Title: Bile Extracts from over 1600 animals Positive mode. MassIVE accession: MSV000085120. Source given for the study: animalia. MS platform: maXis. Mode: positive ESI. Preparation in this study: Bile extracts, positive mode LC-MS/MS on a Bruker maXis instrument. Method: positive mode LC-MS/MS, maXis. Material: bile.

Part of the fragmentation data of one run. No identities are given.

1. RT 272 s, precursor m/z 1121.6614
381.320 80
417.334 127
439.316 294
440.322 83
457.330 293
475.342 270
497.238 135
497.294 312
498.300 87
534.325 90
537.289 432
538.285 107
550.317 82
555.301 999
556.298 326
557.300 123
577.270 474
1007.651 127

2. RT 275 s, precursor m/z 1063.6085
379.299 146
381.315 349
382.323 130
397.283 145
397.309 234
399.322 845
400.325 185
415.318 590
416.321 194
417.332 999
418.338 386
433.335 276
477.267 208
479.275 454
495.277 273
497.290 856
498.290 202
513.288 345

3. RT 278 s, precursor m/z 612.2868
141.018 92
309.257 79
327.270 113
553.255 142
554.226 62
571.258 599
572.260 269
573.249 140
587.253 85
589.172 97
589.270 999
590.276 304
591.281 92
605.258 88
607.279 921
608.292 201
609.278 81
612.278 68

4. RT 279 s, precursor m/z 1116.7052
381.314 127
399.321 338
417.329 158
457.326 251
479.280 194
480.278 110
497.290 554
498.288 117
515.299 382
516.312 130
533.311 999
534.315 210
535.317 122
537.282 157
550.339 195
555.295 597
556.304 122
577.281 107

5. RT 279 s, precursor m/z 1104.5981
399.322 361
400.319 166
417.329 161
457.324 361
458.332 156
475.336 258
479.284 142
497.288 359
515.301 316
516.310 184
533.311 500
534.317 159
535.273 147
537.284 315
555.295 999
556.294 226
577.268 225
1006.607 131

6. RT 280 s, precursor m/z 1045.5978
381.317 159
397.308 81
399.323 376
400.328 151
415.321 107
417.337 194
433.331 103
435.334 61
464.282 999
465.282 190
479.282 186
482.293 288
497.289 208
498.293 65
500.300 106
513.292 88
515.293 97
533.318 58

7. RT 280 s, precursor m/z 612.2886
255.214 108
474.278 80
544.258 81
553.249 256
569.241 157
570.242 93
571.260 652
572.207 81
572.264 216
573.241 81
587.260 161
589.275 999
590.277 352
591.261 99
605.260 242
606.284 78
607.281 729
608.290 308

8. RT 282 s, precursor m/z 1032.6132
464.279 999
465.287 271
466.272 54
482.292 119
483.295 42
522.289 72
544.266 48

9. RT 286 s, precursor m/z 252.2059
109.099 25
124.053 131
124.090 24
126.064 195
138.070 27
139.050 40
139.075 499
140.079 50
152.084 23
153.095 26
182.191 187
183.199 29
224.211 169
225.207 33
234.193 35
252.205 999

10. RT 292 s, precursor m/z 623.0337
289.941 67
329.960 59
331.956 119
333.948 54
351.961 98
373.966 54
393.973 221
413.979 139
415.969 127
455.984 195
457.989 75
475.995 224
477.988 390
478.970 53
540.009 999
541.003 155
558.018 365
623.033 990

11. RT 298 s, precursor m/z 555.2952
142.939 59
184.073 301
253.198 53
254.256 52
312.119 67
421.301 70
437.294 64
439.312 334
440.320 165
441.332 93
455.305 86
457.327 999
458.331 372
459.333 89
473.303 54
475.337 980
476.346 277
477.337 56

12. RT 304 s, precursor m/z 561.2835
104.104 102
107.081 82
142.939 927
147.121 148
159.025 87
159.114 80
184.070 120
185.128 74
201.166 82
215.156 83
241.195 128
255.202 110
327.083 219
383.338 120
384.327 71
542.320 69
559.286 190
561.278 999

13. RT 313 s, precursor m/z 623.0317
125.993 43
289.942 52
331.953 125
351.959 80
353.957 58
373.960 42
393.969 235
395.968 46
413.977 153
415.972 142
455.986 175
457.982 55
475.993 218
477.989 402
540.005 981
541.009 117
558.018 327
623.032 999

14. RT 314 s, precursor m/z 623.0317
269.939 49
289.942 62
329.957 44
331.953 99
351.959 94
353.953 52
373.967 49
393.969 184
413.979 142
415.970 146
455.987 170
457.979 59
475.991 199
477.989 367
540.006 999
541.009 144
558.018 331
623.033 939

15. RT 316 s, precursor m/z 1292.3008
401.341 104
481.296 999
482.298 301
483.303 110
499.310 224
500.311 56
517.319 675
518.323 176
519.321 67
953.680 47
1033.617 62
1033.651 78
1034.639 46

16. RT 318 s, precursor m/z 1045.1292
383.333 53
401.337 139
441.331 45
463.278 59
481.296 999
482.298 260
483.298 83
499.306 114
517.319 270
518.313 62
521.290 67
534.339 50
539.301 225
540.306 76

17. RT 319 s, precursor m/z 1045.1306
401.341 190
402.337 44
441.335 47
463.289 75
481.296 999
482.299 290
483.292 86
499.307 71
500.307 43
517.321 257
518.326 66
521.285 72
534.341 40
539.299 228
540.302 62
975.645 53

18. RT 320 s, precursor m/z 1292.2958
401.340 121
402.344 44
481.202 51
481.298 999
482.294 335
483.294 105
499.303 211
500.319 52
517.322 563
518.315 147
519.321 61
1033.638 60
1035.641 41

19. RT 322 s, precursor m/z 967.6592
365.321 84
366.321 54
383.325 226
384.334 80
397.305 79
401.341 697
402.341 219
415.312 67
463.283 219
464.295 51
481.298 999
482.298 287
483.298 72

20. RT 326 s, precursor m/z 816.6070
184.075 69
252.269 58
282.279 999
283.278 170
300.290 218

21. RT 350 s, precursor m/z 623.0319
125.991 48
204.974 49
247.933 48
289.946 56
291.940 48
331.954 103
351.954 95
393.966 192
413.975 125
415.970 196
455.988 225
457.987 65
475.991 213
477.989 399
540.006 912
541.011 152
558.019 334
623.030 999

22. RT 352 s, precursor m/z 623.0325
247.931 58
269.937 61
289.941 83
331.956 132
351.963 81
353.959 74
393.969 197
395.970 54
413.977 166
415.974 169
455.986 226
457.988 61
475.992 194
477.990 464
540.006 973
541.017 96
558.017 325
623.031 999

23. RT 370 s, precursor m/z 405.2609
96.094 36
102.033 28
109.104 33
110.075 28
121.100 31
135.000 42
171.067 29
184.035 29
184.075 112
235.122 34
293.124 28
293.160 29
321.127 26
336.309 28
348.281 34
362.292 38
364.153 26
405.260 999

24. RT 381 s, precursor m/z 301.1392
125.006 54
126.129 50
154.934 63
161.099 66
172.957 132
190.964 484
210.959 78
213.112 47
228.962 57
238.960 52
243.011 50
245.099 52
246.993 81
253.077 70
271.088 210
297.078 55
299.056 73
301.137 999

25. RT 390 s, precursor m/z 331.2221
106.089 38
108.086 42
118.063 37
134.996 37
151.152 36
216.985 37
275.200 37
331.222 999

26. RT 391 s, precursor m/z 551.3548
104.107 64
125.002 21
184.072 349
185.078 22
341.302 18
551.353 999

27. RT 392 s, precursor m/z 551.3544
104.104 38
125.002 22
127.035 14
184.073 300
194.999 14
207.990 14
425.190 17
461.263 23
465.216 15
551.355 999

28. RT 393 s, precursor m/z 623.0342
125.992 75
287.950 71
289.943 59
291.941 74
331.951 126
351.959 96
393.971 222
413.978 146
415.973 197
455.981 174
457.979 77
475.998 271
477.989 449
540.007 986
541.007 100
558.017 335
559.023 60
623.031 999

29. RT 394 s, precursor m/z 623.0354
287.951 57
289.939 63
331.955 130
351.961 99
373.958 54
391.975 52
393.970 245
413.974 152
415.974 121
455.992 194
457.987 62
475.992 231
477.992 371
540.007 961
541.011 117
557.951 59
558.016 286
623.033 999

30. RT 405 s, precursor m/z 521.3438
104.110 131
184.073 764
521.343 999
